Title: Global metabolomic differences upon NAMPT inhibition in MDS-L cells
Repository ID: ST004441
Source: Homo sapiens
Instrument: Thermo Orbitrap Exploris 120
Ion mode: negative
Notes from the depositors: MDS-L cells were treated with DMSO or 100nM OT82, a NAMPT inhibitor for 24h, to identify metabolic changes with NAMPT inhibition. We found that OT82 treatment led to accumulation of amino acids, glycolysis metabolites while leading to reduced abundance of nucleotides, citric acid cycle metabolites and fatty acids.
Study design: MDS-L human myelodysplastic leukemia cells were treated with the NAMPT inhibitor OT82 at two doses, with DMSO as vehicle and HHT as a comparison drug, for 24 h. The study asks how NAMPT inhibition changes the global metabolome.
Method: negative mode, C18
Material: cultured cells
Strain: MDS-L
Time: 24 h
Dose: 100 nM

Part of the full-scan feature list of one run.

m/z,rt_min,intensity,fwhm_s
293.080,1.84,7.9e4,4
263.060,1.84,6.7e4,4
427.219,1.84,6.3e4,2
143.035,1.84,5.8e4,16
237.150,1.84,4.4e4,1
142.051,1.84,3.5e4,22
300.044,1.84,2.6e5,4
341.025,1.84,1.6e5,2
287.087,1.84,1.5e5,6
361.010,1.84,1.4e5,2
325.033,1.84,1.3e5,2
255.160,1.84,1.2e5,6
329.124,1.84,1.1e5,9
175.062,1.84,1.1e5,2
319.176,1.84,1.0e5,4
267.160,1.84,9.5e4,2
605.167,1.84,9.2e4,2
385.054,1.84,8.4e4,1
380.051,1.84,7.3e4,5
181.087,1.84,6.6e4,9
605.094,1.84,5.7e4,2
171.066,1.84,5.3e4,10
223.101,1.84,4.4e4,5
450.198,1.84,4.2e4,2
387.202,1.85,2.9e5,3
125.024,1.85,2.3e5,2
177.019,1.85,1.9e5,2
271.155,1.85,1.6e5,7
363.166,1.85,1.5e5,3
355.029,1.85,1.3e5,4
587.307,1.85,1.1e5,2
225.150,1.85,9.1e4,3
297.171,1.85,8.4e4,7
388.029,1.85,7.6e4,1
254.176,1.85,7.0e4,1
197.082,1.85,7.0e4,5
163.076,1.85,6.9e4,3
351.122,1.85,6.8e4,6
419.192,1.85,6.3e4,12
209.004,1.85,6.0e4,4
167.071,1.85,6.0e4,9
311.113,1.85,5.8e4,5
347.047,1.85,4.6e4,2
367.153,1.85,4.2e4,2
356.016,1.85,3.6e4,3
310.164,1.85,3.9e5,2
317.161,1.85,3.7e5,3
259.155,1.85,2.6e5,2
546.235,1.85,2.4e5,1
324.179,1.85,2.0e5,1
315.137,1.85,1.8e5,1
241.108,1.85,1.6e5,5
265.142,1.85,1.3e5,1
146.025,1.85,1.2e5,4
315.109,1.85,9.7e4,5
325.166,1.85,9.0e4,4
394.976,1.85,8.9e4,2
302.132,1.85,8.4e4,2
222.067,1.85,7.9e4,6
641.091,1.85,7.5e4,26
355.018,1.85,6.8e4,4
572.211,1.85,6.7e4,1
251.129,1.85,6.2e4,3
116.072,1.85,6.2e4,22
237.113,1.85,5.6e4,4
297.098,1.85,5.2e4,2
76.969,1.85,4.1e4,3
129.019,1.85,3.9e4,10
311.186,1.85,3.9e4,2
76.970,1.85,3.9e4,1
390.185,1.85,3.3e4,4
345.050,1.86,3.1e5,9
297.134,1.86,2.0e5,6
327.164,1.86,1.7e5,2
321.081,1.86,1.6e5,5
201.113,1.86,1.5e5,2
403.234,1.86,1.4e5,2
115.040,1.86,1.4e5,19
211.025,1.86,1.3e5,2
209.155,1.86,1.2e5,2
401.218,1.86,1.2e5,7
278.153,1.86,1.1e5,2
339.164,1.86,8.0e4,2
193.087,1.86,6.6e4,9
333.111,1.86,6.3e4,2
171.028,1.86,5.3e4,10
203.056,1.86,3.3e4,2
343.140,1.86,2.9e5,4
301.041,1.86,2.0e5,4
357.155,1.86,1.9e5,8
273.171,1.86,1.8e5,3
333.156,1.86,1.6e5,6
300.135,1.86,1.5e5,2
329.197,1.86,1.4e5,3
281.088,1.86,1.3e5,5
264.158,1.86,1.3e5,2
367.032,1.86,1.2e5,4
423.179,1.86,1.1e5,3
122.025,1.86,1.1e5,5
433.208,1.86,1.0e5,5
379.116,1.86,9.4e4,3
403.161,1.86,8.4e4,7
347.135,1.86,8.1e4,6
197.118,1.86,8.1e4,6
353.137,1.86,7.9e4,3
643.182,1.86,7.5e4,2
173.082,1.86,5.6e4,5
415.161,1.86,5.2e4,9
111.009,1.86,5.0e4,7
433.172,1.86,3.5e4,2
276.054,1.87,3.8e5,6
241.145,1.87,3.1e5,3
302.073,1.87,3.0e5,6
339.003,1.87,2.8e5,5
267.073,1.87,2.8e5,5
375.202,1.87,1.9e5,3
401.182,1.87,1.5e5,9
278.051,1.87,1.4e5,6
305.161,1.87,1.2e5,5
601.323,1.87,9.5e4,2
269.176,1.87,8.8e4,7
211.134,1.87,8.7e4,8
355.140,1.87,8.4e4,9
391.197,1.87,7.2e4,12
405.213,1.87,7.1e4,12
409.164,1.87,6.6e4,6
459.260,1.87,5.9e4,3
423.143,1.87,4.9e4,3
282.084,1.87,4.7e4,4
151.077,1.87,4.4e4,3
194.906,1.87,2.0e5,8
320.190,1.87,1.4e5,2
445.245,1.87,1.4e5,3
371.171,1.87,1.2e5,11
361.187,1.87,9.9e4,8
445.208,1.87,9.8e4,9
177.092,1.87,9.6e4,4
297.065,1.87,9.3e4,6
321.156,1.87,9.2e4,3
227.092,1.87,8.7e4,10
540.331,1.87,7.5e4,5
97.066,1.87,5.7e4,6
349.106,1.87,5.7e4,3
365.101,1.87,4.5e4,2
375.130,1.87,4.5e4,4
141.056,1.87,4.4e4,3
499.125,1.87,4.2e4,2
330.964,1.87,3.9e4,3
407.192,1.87,3.7e4,2
215.092,1.88,2.1e5,5
363.072,1.88,1.6e5,1
307.065,1.88,1.4e5,6
373.129,1.88,1.0e5,2
279.048,1.88,9.1e4,5
487.255,1.88,6.8e4,12
261.098,1.88,5.8e4,4
249.113,1.88,5.7e4,3
281.139,1.88,5.3e4,8
395.192,1.88,5.1e4,2
331.046,1.88,4.5e4,3
209.118,1.88,4.3e4,4
121.030,1.88,2.5e5,9
89.024,1.88,2.2e5,49
605.094,1.88,2.1e5,2
313.129,1.88,2.0e5,7
361.166,1.88,1.7e5,2
462.963,1.88,1.5e5,1
135.045,1.88,1.5e5,3
155.071,1.88,1.2e5,10
253.108,1.88,1.0e5,8
418.974,1.88,6.9e4,1
157.051,1.88,5.1e4,2
259.191,1.88,4.9e4,5
140.986,1.88,4.7e4,5
349.187,1.88,4.3e4,2
308.099,1.88,4.0e4,2
302.043,1.88,3.5e5,2
317.197,1.88,2.3e5,2
102.957,1.88,2.2e5,13
283.119,1.88,1.6e5,3
331.176,1.88,1.5e5,9
357.134,1.88,1.2e5,3
341.179,1.88,1.1e5,2
259.061,1.88,1.1e5,2
267.124,1.88,9.8e4,12
355.044,1.88,8.2e4,1
433.244,1.88,7.6e4,3
283.137,1.88,7.4e4,1
101.061,1.88,6.9e4,18
363.202,1.88,6.5e4,5
142.975,1.88,6.3e4,8
134.035,1.88,6.2e4,14
503.286,1.88,5.7e4,2
118.016,1.88,5.7e4,8
194.989,1.88,5.5e4,6
139.076,1.88,5.2e4,3
112.040,1.88,4.3e4,2
391.153,1.88,4.3e4,2
183.066,1.88,4.3e4,11
92.928,1.89,1.6e5,10
361.150,1.89,8.9e4,9
145.051,1.89,8.7e4,7
401.302,1.89,7.7e4,4
295.137,1.89,7.5e4,2
475.218,1.89,6.0e4,3
353.179,1.89,4.6e4,2
153.056,1.89,4.4e4,2
97.041,1.89,4.1e4,4
453.234,1.89,3.4e4,3
373.187,1.89,1.7e5,9
534.985,1.89,1.6e5,1
343.213,1.89,1.3e5,2
392.977,1.89,1.3e5,2
295.119,1.89,1.3e5,5
355.195,1.89,7.2e4,8
407.148,1.89,6.6e4,6
225.077,1.89,6.3e4,8
201.906,1.89,6.1e4,13
99.008,1.89,4.5e4,2
223.098,1.89,4.3e4,3
191.056,1.89,4.1e4,2
179.071,1.89,3.7e4,2
329.233,1.90,2.7e5,2
135.045,1.90,1.8e5,2
387.166,1.90,1.6e5,7
327.145,1.90,1.4e5,8
256.192,1.90,1.3e5,2
417.177,1.90,1.3e5,5
375.239,1.90,8.3e4,2
506.990,1.90,7.7e4,1
421.187,1.90,7.1e4,2
554.346,1.90,6.9e4,6
360.174,1.90,4.4e4,3
209.082,1.90,3.8e4,2
301.129,1.90,2.3e5,5
299.020,1.90,1.2e5,2
603.078,1.90,1.2e5,2
299.113,1.90,1.2e5,2
99.045,1.90,1.2e5,7
431.192,1.90,1.1e5,7
341.161,1.90,1.0e5,10
421.163,1.90,5.1e4,4
503.250,1.90,5.0e4,4
309.171,1.90,4.5e4,2
407.184,1.90,4.1e4,3
225.062,1.91,2.5e5,2
309.153,1.91,1.7e5,2
158.036,1.91,1.5e5,2
211.046,1.91,1.3e5,2
371.207,1.91,1.2e5,4
166.040,1.91,1.2e5,1
151.040,1.91,1.0e5,3
167.037,1.91,8.0e4,3
71.014,1.91,7.8e4,79
311.150,1.91,7.4e4,9
363.122,1.91,6.9e4,4
387.286,1.91,6.5e4,5
283.192,1.91,6.4e4,4
301.537,1.91,5.9e4,2
385.205,1.91,4.8e4,4
187.061,1.91,4.6e4,4
315.145,1.91,2.5e5,8
365.141,1.91,1.9e5,2
373.150,1.91,1.7e5,7
237.062,1.91,1.0e5,2
333.136,1.91,9.1e4,1
149.010,1.91,8.5e4,2
177.041,1.91,8.1e4,2
323.107,1.91,6.9e4,1
270.208,1.91,5.6e4,2
473.203,1.91,4.8e4,3
182.989,1.92,3.6e5,4
199.134,1.92,3.3e5,5
359.065,1.92,3.0e5,8
359.171,1.92,2.2e5,6
347.171,1.92,1.4e5,5
119.947,1.92,1.3e5,8
253.093,1.92,1.1e5,9
359.135,1.92,1.0e5,6
144.046,1.92,9.2e4,4
223.046,1.92,7.4e4,2
238.098,1.92,7.3e4,10
205.087,1.92,6.1e4,2
299.186,1.92,1.3e5,2
94.925,1.92,1.1e5,11
429.213,1.92,1.1e5,12
345.192,1.92,7.1e4,14
385.150,1.92,6.9e4,10
461.203,1.92,4.6e4,3
283.104,1.92,3.9e5,10
321.174,1.92,1.4e5,2
373.129,1.92,1.3e5,2
239.092,1.92,1.2e5,3
223.028,1.92,1.1e5,3
305.033,1.92,1.1e5,8
313.114,1.92,9.1e4,8
208.105,1.92,8.4e4,10
104.954,1.92,7.6e4,13
174.887,1.92,7.3e4,18
281.103,1.92,5.9e4,7
475.255,1.92,5.7e4,5
325.202,1.92,5.1e4,5
403.216,1.92,4.9e4,5
162.931,1.92,4.8e4,6
337.018,1.92,4.6e4,5
291.200,1.92,4.5e4,2
481.114,1.93,3.7e5,2
601.323,1.93,2.3e5,2
208.109,1.93,1.5e5,10
156.991,1.93,8.2e4,27
238.102,1.93,5.8e4,9
99.009,1.93,5.2e4,4
121.944,1.93,4.7e4,3
177.056,1.93,1.4e5,3
294.179,1.93,1.1e5,2
277.144,1.93,1.1e5,2
163.040,1.93,4.8e4,4
429.249,1.93,4.6e4,1
144.923,1.93,3.9e4,4
369.127,1.94,2.8e5,2
323.169,1.94,1.5e5,3
271.191,1.94,1.4e5,3
371.124,1.94,1.1e5,1
183.013,1.94,9.2e4,3
128.035,1.94,7.3e4,51
238.913,1.94,7.3e4,4
555.273,1.94,5.4e4,1
163.840,1.94,4.3e4,1
279.164,1.94,3.2e5,2
138.020,1.94,2.3e5,3
297.120,1.94,2.1e5,10
273.075,1.94,1.4e5,7
335.021,1.94,1.0e5,6
359.207,1.94,9.5e4,8
447.143,1.94,7.8e4,2
225.150,1.94,5.7e4,3
357.210,1.94,5.0e4,9
205.107,1.94,5.0e4,4
323.150,1.94,4.5e4,6
248.960,1.94,3.4e4,2
161.100,1.95,3.9e5,11
142.020,1.95,1.4e5,19
169.087,1.95,1.4e5,4
357.192,1.95,1.1e5,12
427.197,1.95,7.4e4,7
229.108,1.95,7.4e4,9
135.045,1.95,6.8e4,6
279.124,1.95,4.9e4,7
487.219,1.95,4.7e4,3
168.030,1.95,2.7e5,2
146.966,1.95,1.4e5,12
459.224,1.95,9.0e4,13
281.249,1.95,4.2e4,5
355.231,1.95,3.9e4,3
425.213,1.95,3.7e4,1
227.165,1.96,2.4e5,3
369.156,1.96,7.7e4,10
417.249,1.96,5.0e4,4
284.103,1.96,4.6e4,2
173.082,1.96,4.5e4,3
241.217,1.96,3.7e4,3
339.145,1.96,1.6e5,3
337.184,1.96,1.5e5,2
385.187,1.96,1.0e5,11
457.236,1.96,9.7e4,2
295.086,1.96,8.6e4,11
461.159,1.96,6.8e4,3
433.208,1.96,6.5e4,5
209.103,1.96,6.1e4,9
253.075,1.96,6.1e4,2
95.025,1.96,5.3e4,5
253.217,1.96,4.9e4,3
257.176,1.96,4.2e4,2
140.986,1.96,3.8e4,2
211.095,1.97,3.6e5,2
393.172,1.97,3.0e5,3
225.111,1.97,2.9e5,2
305.215,1.97,2.5e5,2
478.294,1.97,9.9e4,3
399.202,1.97,8.7e4,7
167.837,1.97,8.7e4,7
410.162,1.97,7.9e4,1
277.181,1.97,7.1e4,2
473.203,1.97,3.6e4,2
383.143,1.97,2.0e5,2
150.002,1.97,2.0e5,2
480.310,1.97,1.5e5,5
473.403,1.97,1.2e5,2
413.182,1.97,1.0e5,4
169.834,1.97,7.7e4,7
473.239,1.97,6.4e4,11
471.224,1.97,5.4e4,8
183.103,1.97,5.2e4,2
373.223,1.97,3.9e4,3
441.253,1.97,3.0e5,1
323.190,1.97,1.5e5,1
155.108,1.97,8.9e4,3
270.207,1.97,8.8e4,1
118.016,1.97,5.7e4,8
419.229,1.97,5.7e4,10
